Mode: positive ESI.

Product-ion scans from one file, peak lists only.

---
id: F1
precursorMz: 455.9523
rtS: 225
msms:
  57.0450: 16
  70.0288: 45
  88.0757: 14
  184.0341: 9
  204.0591: 9
  222.0369: 22
  223.0451: 68
  236.0529: 17
  237.0630: 9
  258.0141: 20
  263.0635: 11
  271.0080: 9
  272.0292: 58
  274.0325: 10
  284.0166: 15
  287.0401: 11
  291.0696: 23
  292.0775: 14
  298.0324: 10
  305.0856: 9
  308.0823: 18
  327.0461: 100

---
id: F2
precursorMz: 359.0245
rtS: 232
msms:
  103.0541: 5
  130.0650: 44
  143.0726: 2
  144.0807: 4
  145.0522: 4
  147.0678: 4
  158.0599: 100
  160.0754: 23
  162.0911: 7
  172.0755: 6
  173.0833: 80
  174.0789: 4
  189.1020: 7

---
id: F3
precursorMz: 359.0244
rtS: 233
msms:
  158.0598: 12
  160.0754: 7
  162.0913: 3
  173.0833: 100
  189.1019: 14

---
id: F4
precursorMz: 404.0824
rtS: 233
msms:
  160.0752: 5
  173.0833: 100
  189.1025: 15

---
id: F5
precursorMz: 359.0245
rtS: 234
msms:
  160.0754: 4
  173.0833: 100
  189.1020: 16
  231.1126: 3

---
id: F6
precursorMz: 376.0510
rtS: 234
msms:
  54.1606: 17
  54.4209: 19
  108.7388: 17
  146.3360: 20
  173.0833: 100
  191.5356: 18
  220.0476: 27
  220.1718: 20

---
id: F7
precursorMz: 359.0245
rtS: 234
msms:
  103.0541: 5
  130.0650: 42
  144.0805: 3
  145.0521: 4
  147.0678: 4
  158.0599: 100
  160.0755: 22
  162.0912: 6
  172.0753: 5
  173.0834: 78
  174.0787: 4
  189.1020: 6

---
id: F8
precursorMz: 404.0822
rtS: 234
msms:
  130.0654: 10
  158.0599: 66
  160.0756: 21
  162.0908: 7
  172.0747: 4
  173.0833: 100
  189.1026: 12
  216.2468: 5
  216.2702: 5
  304.2512: 3

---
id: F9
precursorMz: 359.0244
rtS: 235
msms:
  158.0599: 12
  160.0755: 8
  162.0912: 4
  173.0833: 100
  189.1019: 14

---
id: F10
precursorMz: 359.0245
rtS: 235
msms:
  160.0754: 4
  173.0833: 100
  189.1019: 17
  231.1128: 4

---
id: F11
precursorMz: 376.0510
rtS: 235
msms:
  100.9755: 50
  138.9160: 44
  173.0833: 100
  220.0427: 65

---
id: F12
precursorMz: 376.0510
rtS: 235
msms:
  79.1423: 44
  127.2519: 53
  145.4392: 48
  154.2143: 51
  154.4664: 48
  173.0835: 100
  205.4937: 69
  206.0210: 56

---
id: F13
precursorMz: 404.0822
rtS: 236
msms:
  160.0759: 2
  173.0833: 100
  189.1016: 13
  231.1115: 11
  232.1205: 3

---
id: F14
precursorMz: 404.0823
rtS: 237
msms:
  158.0605: 3
  162.0900: 2
  173.0834: 100
  189.1017: 21

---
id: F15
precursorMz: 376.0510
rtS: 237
msms:
  173.0831: 26
  193.8106: 24
  215.7974: 33
  216.2310: 44
  216.2592: 100
  274.9097: 20
  347.7008: 27

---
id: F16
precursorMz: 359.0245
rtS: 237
msms:
  103.0542: 4
  130.0650: 43
  144.0808: 4
  145.0521: 4
  147.0676: 3
  158.0599: 100
  160.0754: 21
  162.0909: 6
  172.0755: 6
  173.0834: 79
  174.0785: 3
  189.1021: 6

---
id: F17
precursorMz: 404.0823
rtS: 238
msms:
  130.0652: 7
  158.0598: 71
  160.0755: 21
  173.0832: 100
  189.1027: 16
  216.2659: 20
  304.2669: 4

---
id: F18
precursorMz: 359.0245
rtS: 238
msms:
  160.0754: 4
  173.0835: 100
  189.1021: 17
  231.1126: 3

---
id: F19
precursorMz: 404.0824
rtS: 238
msms:
  173.0834: 100
  189.1023: 15
  231.1124: 11
  232.1201: 3

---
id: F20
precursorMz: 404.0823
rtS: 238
msms:
  160.0757: 2
  173.0834: 100
  189.1021: 16
  231.1135: 3
  304.2538: 2

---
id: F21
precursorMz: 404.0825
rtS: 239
msms:
  89.1060: 5
  130.0647: 10
  158.0600: 63
  160.0757: 15
  162.1268: 4
  173.0835: 100
  189.1021: 8
  233.7900: 4
  304.2454: 5

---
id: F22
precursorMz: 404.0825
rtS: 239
msms:
  173.0835: 100
  189.1020: 17
  215.9236: 3
  231.1131: 12
  304.2623: 4
  393.1952: 3

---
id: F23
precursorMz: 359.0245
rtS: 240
msms:
  158.0599: 11
  160.0754: 6
  162.0912: 3
  173.0833: 100
  189.1020: 14

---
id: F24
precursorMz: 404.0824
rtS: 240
msms:
  66.9907: 5
  130.0647: 20
  158.0602: 87
  160.0749: 9
  162.0907: 7
  173.0834: 100
  189.1019: 19
  198.0485: 6
  304.2444: 7
  329.1413: 5
  343.2764: 5
  367.7998: 6

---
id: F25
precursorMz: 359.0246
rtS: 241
msms:
  160.0755: 4
  173.0833: 100
  189.1020: 16
  231.1124: 3

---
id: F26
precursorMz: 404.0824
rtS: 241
msms:
  173.0833: 100
  189.1020: 16
  231.1121: 10
  232.1219: 4
  233.0240: 3
  304.2465: 3

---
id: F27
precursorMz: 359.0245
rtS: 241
msms:
  158.0600: 12
  160.0755: 8
  162.0914: 3
  173.0833: 100
  189.1020: 15

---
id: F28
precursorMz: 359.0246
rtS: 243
msms:
  160.0759: 4
  173.0833: 100
  189.1020: 15
  231.1126: 4

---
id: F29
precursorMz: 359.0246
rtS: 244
msms:
  103.0542: 5
  130.0650: 42
  144.0806: 4
  145.0516: 4
  147.0675: 3
  158.0599: 100
  160.0755: 20
  162.0915: 5
  172.0761: 5
  173.0833: 73
  174.0791: 4
  189.1016: 6

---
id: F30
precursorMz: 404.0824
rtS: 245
msms:
  131.1281: 4
  173.0833: 100
  189.1020: 5
  192.0285: 3
  220.0344: 4
  220.0553: 4
  231.1130: 14
  341.3969: 4

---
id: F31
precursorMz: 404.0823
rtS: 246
msms:
  66.9965: 5
  76.0829: 5
  159.8620: 5
  173.0833: 100
  183.9476: 4
  189.1025: 17
  231.1129: 8
  304.2513: 6
  341.3170: 6

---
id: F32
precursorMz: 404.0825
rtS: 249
msms:
  125.9736: 8
  173.0832: 100
  220.0474: 11
  307.1270: 8

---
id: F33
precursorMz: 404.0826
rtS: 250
msms:
  84.0572: 10
  101.0158: 12
  158.0596: 45
  173.0834: 100
  357.2531: 11

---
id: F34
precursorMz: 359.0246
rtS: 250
msms:
  158.0598: 9
  160.0762: 6
  162.0909: 4
  173.0834: 100
  189.1021: 13

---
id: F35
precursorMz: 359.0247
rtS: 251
msms:
  160.0753: 4
  173.0835: 100
  189.1021: 17
  231.1122: 3

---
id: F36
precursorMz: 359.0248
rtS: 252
msms:
  103.0539: 3
  130.0651: 45
  144.0802: 3
  147.0677: 3
  158.0599: 100
  160.0755: 22
  162.0910: 3
  172.0764: 4
  173.0834: 81
  174.0786: 3
  189.1023: 4
  266.2711: 2

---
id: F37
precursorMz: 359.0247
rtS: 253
msms:
  160.0756: 4
  173.0834: 100
  189.1023: 16

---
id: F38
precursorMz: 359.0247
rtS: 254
msms:
  158.0603: 3
  160.0756: 4
  173.0834: 100
  189.1021: 16
  231.1125: 3

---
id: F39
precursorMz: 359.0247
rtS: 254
msms:
  158.0597: 11
  160.0755: 6
  162.0909: 5
  173.0834: 100
  189.1024: 14

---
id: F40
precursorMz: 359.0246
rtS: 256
msms:
  103.0539: 2
  130.0650: 37
  144.0804: 3
  147.0663: 2
  158.0599: 100
  160.0753: 21
  162.0912: 5
  172.0757: 7
  173.0834: 68
  174.0778: 3
  189.1017: 7
  215.8936: 10
  304.2603: 2

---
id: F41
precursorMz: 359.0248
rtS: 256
msms:
  160.0760: 4
  173.0834: 100
  189.1018: 13

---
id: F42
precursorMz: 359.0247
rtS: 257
msms:
  158.0602: 12
  160.0762: 8
  162.0921: 2
  173.0834: 100
  189.1020: 11
  215.8967: 6

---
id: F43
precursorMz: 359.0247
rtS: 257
msms:
  173.0834: 100
  189.1022: 14

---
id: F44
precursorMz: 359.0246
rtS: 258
msms:
  158.0596: 11
  160.0758: 6
  173.0833: 100
  189.1015: 13

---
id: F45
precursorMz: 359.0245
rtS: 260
msms:
  158.0597: 11
  160.0759: 6
  173.0834: 100
  189.1019: 11
  215.8898: 5

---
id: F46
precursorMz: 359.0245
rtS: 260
msms:
  160.0757: 4
  173.0833: 100
  189.1018: 15

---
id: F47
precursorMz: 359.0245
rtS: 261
msms:
  158.0598: 10
  160.0753: 7
  173.0833: 100
  189.1020: 12

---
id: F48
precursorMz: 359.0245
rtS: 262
msms:
  160.0755: 4
  173.0833: 100
  189.1017: 13

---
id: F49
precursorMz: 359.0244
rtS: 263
msms:
  158.0602: 2
  173.0834: 100
  189.1026: 17

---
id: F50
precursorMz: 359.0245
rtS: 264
msms:
  158.0599: 14
  160.0754: 3
  173.0833: 100
  189.1023: 13
  216.0808: 7
  216.1063: 2

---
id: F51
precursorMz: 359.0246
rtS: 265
msms:
  173.0834: 100
  189.1021: 15

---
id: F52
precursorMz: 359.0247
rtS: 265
msms:
  125.1103: 3
  130.0650: 42
  158.0598: 100
  160.0758: 18
  172.0761: 5
  173.0833: 65
  205.1773: 3
  216.0830: 15

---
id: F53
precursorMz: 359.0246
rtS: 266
msms:
  158.0602: 12
  160.0751: 6
  162.0912: 3
  173.0834: 100
  189.1022: 16
  216.0728: 3
  216.0977: 9

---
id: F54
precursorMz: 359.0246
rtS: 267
msms:
  54.0832: 3
  130.0649: 31
  147.0675: 3
  152.0607: 3
  158.0599: 100
  160.0756: 14
  162.0917: 3
  172.0746: 4
  173.0834: 78
  189.1011: 5
  216.0820: 16
  216.1077: 6

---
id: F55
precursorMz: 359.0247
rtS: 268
msms:
  158.0602: 11
  160.0755: 4
  173.0834: 100
  189.1022: 12
  216.0856: 10

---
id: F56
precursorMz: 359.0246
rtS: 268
msms:
  160.0753: 3
  173.0835: 100
  189.1019: 14
  231.1133: 2

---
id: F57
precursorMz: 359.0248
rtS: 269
msms:
  59.9533: 2
  158.0603: 8
  160.0764: 4
  173.0834: 100
  189.1014: 13
  215.8878: 10
  215.9129: 3

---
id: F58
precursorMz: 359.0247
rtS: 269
msms:
  76.8761: 2
  116.0639: 2
  173.0833: 100
  189.1024: 18
  269.8323: 2
  280.8346: 2
  304.2557: 2

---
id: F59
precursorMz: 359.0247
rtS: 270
msms:
  130.0650: 48
  158.0599: 100
  160.0758: 18
  173.0833: 74
  312.7628: 4

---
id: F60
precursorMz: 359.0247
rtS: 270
msms:
  56.0802: 2
  158.0597: 10
  160.0755: 5
  173.0834: 100
  189.1019: 14
  215.8877: 12
  304.2542: 3

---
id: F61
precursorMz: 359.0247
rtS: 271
msms:
  160.0762: 2
  173.0833: 100
  189.1023: 16

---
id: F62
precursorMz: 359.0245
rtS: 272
msms:
  160.0762: 4
  173.0833: 100
  189.1024: 14

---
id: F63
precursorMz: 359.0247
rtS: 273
msms:
  91.8828: 3
  143.9373: 3
  149.9579: 3
  158.0592: 4
  160.0761: 4
  162.0907: 4
  173.0834: 100
  189.1017: 10
  220.0679: 5
